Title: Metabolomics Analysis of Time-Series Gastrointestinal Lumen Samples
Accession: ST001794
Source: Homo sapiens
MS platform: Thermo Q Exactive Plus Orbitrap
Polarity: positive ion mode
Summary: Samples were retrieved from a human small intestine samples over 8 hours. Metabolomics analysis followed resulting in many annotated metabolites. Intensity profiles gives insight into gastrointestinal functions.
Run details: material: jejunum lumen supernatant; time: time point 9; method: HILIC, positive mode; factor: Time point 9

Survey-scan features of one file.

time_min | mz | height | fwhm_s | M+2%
8.27 | 636.3007 | 4.4e5 | 3 | -
8.27 | 74.1083 | 3.4e5 | 8 | -
8.27 | 658.2827 | 2.2e5 | 3 | -
8.27 | 516.2675 | 2.2e5 | 2 | -
8.27 | 291.1436 | 2.0e5 | 3 | -
8.28 | 247.1297 | 1.9e6 | 3 | -
8.28 | 229.1189 | 5.4e5 | 3 | -
8.28 | 389.1443 | 2.2e5 | 3 | -
8.29 | 102.1280 | 1.7e6 | 12 | -
8.29 | 115.1235 | 1.3e6 | 3 | -
8.29 | 281.1141 | 1.0e6 | 3 | -
8.29 | 642.3095 | 2.9e5 | 2 | -
8.29 | 320.1828 | 2.5e5 | 3 | -
8.29 | 307.1009 | 2.4e5 | 3 | -
8.29 | 620.3268 | 1.9e5 | 3 | -
8.29 | 332.1350 | 4.1e5 | 4 | -
8.30 | 118.0654 | 2.2e6 | 13 | -
8.31 | 75.1000 | 1.9e6 | 16 | -
8.31 | 381.1779 | 3.6e5 | 3 | -
8.31 | 263.0748 | 3.5e5 | 2 | -
8.31 | 561.2685 | 2.1e5 | 4 | -
8.32 | 122.0968 | 7.4e5 | 7 | -
8.32 | 214.0361 | 4.1e5 | 6 | -
8.32 | 272.1613 | 2.6e5 | 3 | -
8.33 | 214.0295 | 4.2e5 | 2 | -
8.33 | 214.0678 | 2.4e5 | 4 | -
8.33 | 118.0616 | 1.5e6 | 3 | -
8.33 | 83.0606 | 1.3e6 | 8 | -
8.33 | 276.1564 | 2.3e5 | 3 | -
8.34 | 306.1669 | 3.1e5 | 3 | -
8.34 | 318.1669 | 2.4e5 | 3 | -
8.34 | 375.1887 | 1.9e5 | 3 | -
8.35 | 173.0303 | 2.3e5 | 2 | -
8.35 | 151.0482 | 2.3e5 | 3 | -
8.36 | 77.0388 | 1.6e6 | 25 | -
8.36 | 246.1456 | 4.6e5 | 3 | -
8.36 | 105.0450 | 2.0e5 | 37 | -
8.36 | 116.1073 | 1.5e6 | 4 | -
8.36 | 258.1344 | 2.5e5 | 7 | -
8.36 | 362.1931 | 2.0e5 | 3 | -
8.37 | 125.0972 | 1.3e6 | 1 | -
8.37 | 214.0309 | 5.2e5 | 2 | -
8.37 | 217.1190 | 4.3e5 | 3 | -
8.37 | 479.1387 | 2.8e5 | 3 | -
8.37 | 289.1404 | 2.4e5 | 4 | -
8.38 | 164.0298 | 5.6e5 | 4 | -
8.38 | 335.0957 | 3.4e5 | 3 | -
8.38 | 347.1937 | 2.4e5 | 5 | -
8.38 | 322.0810 | 1.9e5 | 3 | -
8.39 | 269.1618 | 1.8e6 | 3 | -
8.39 | 72.0810 | 1.3e6 | 2 | -
8.39 | 102.0553 | 5.4e5 | 4 | -
8.39 | 79.0916 | 4.4e5 | 3 | -
8.39 | 124.0909 | 2.4e5 | 1 | -
8.39 | 382.2462 | 2.0e5 | 3 | -
8.39 | 411.1861 | 1.9e5 | 2 | -
8.40 | 489.2834 | 2.1e6 | 3 | -
8.40 | 173.0926 | 9.9e5 | 2 | -
8.40 | 100.1123 | 6.3e5 | 3 | -
8.40 | 203.1144 | 6.2e5 | 3 | -
8.40 | 527.1598 | 4.9e5 | 2 | -
8.40 | 107.0867 | 4.5e5 | 3 | -
8.40 | 294.1459 | 4.3e5 | 2 | -
8.40 | 169.0614 | 3.4e5 | 4 | -
8.40 | 74.0990 | 2.6e5 | 6 | -
8.40 | 369.1756 | 2.4e5 | 4 | -
8.40 | 332.1229 | 2.4e5 | 2 | -
8.40 | 310.1406 | 5.8e5 | 2 | -
8.40 | 214.1502 | 4.4e5 | 4 | -
8.40 | 74.1088 | 2.1e5 | 4 | -
8.41 | 269.1141 | 1.0e6 | 3 | -
8.41 | 291.0960 | 5.6e5 | 2 | -
8.41 | 426.1971 | 2.1e5 | 3 | -
8.42 | 120.0659 | 1.8e6 | 2 | -
8.42 | 247.1297 | 6.0e5 | 3 | -
8.43 | 148.0431 | 2.6e5 | 3 | -
8.44 | 214.0333 | 5.9e5 | 5 | -
8.44 | 488.2728 | 5.2e5 | 2 | -
8.44 | 510.2548 | 4.1e5 | 2 | -
8.44 | 214.1441 | 3.4e5 | 4 | -
8.44 | 476.2364 | 2.3e5 | 2 | -
8.44 | 494.8128 | 1.9e5 | 30 | -
8.44 | 333.1779 | 1.8e6 | 3 | -
8.44 | 115.1233 | 1.2e6 | 2 | -
8.44 | 355.1599 | 9.9e5 | 3 | -
8.44 | 320.1614 | 2.5e5 | 3 | -
8.45 | 95.0494 | 5.1e5 | 48 | -
8.45 | 262.1407 | 2.0e5 | 3 | -
8.46 | 161.0925 | 1.8e6 | 2 | -
8.46 | 214.1471 | 5.9e5 | 4 | -
8.46 | 183.0747 | 3.4e5 | 3 | -
8.46 | 214.0362 | 3.3e5 | 2 | -
8.47 | 102.1280 | 1.5e6 | 7 | -
8.47 | 273.1090 | 9.1e5 | 3 | -
8.47 | 304.1512 | 2.1e5 | 4 | -
8.47 | 596.3312 | 2.0e5 | 4 | -
8.47 | 205.1189 | 8.3e5 | 2 | -
8.47 | 296.1249 | 3.6e5 | 3 | -
8.47 | 276.1565 | 2.0e5 | 5 | -
8.48 | 116.1073 | 1.5e6 | 29 | -
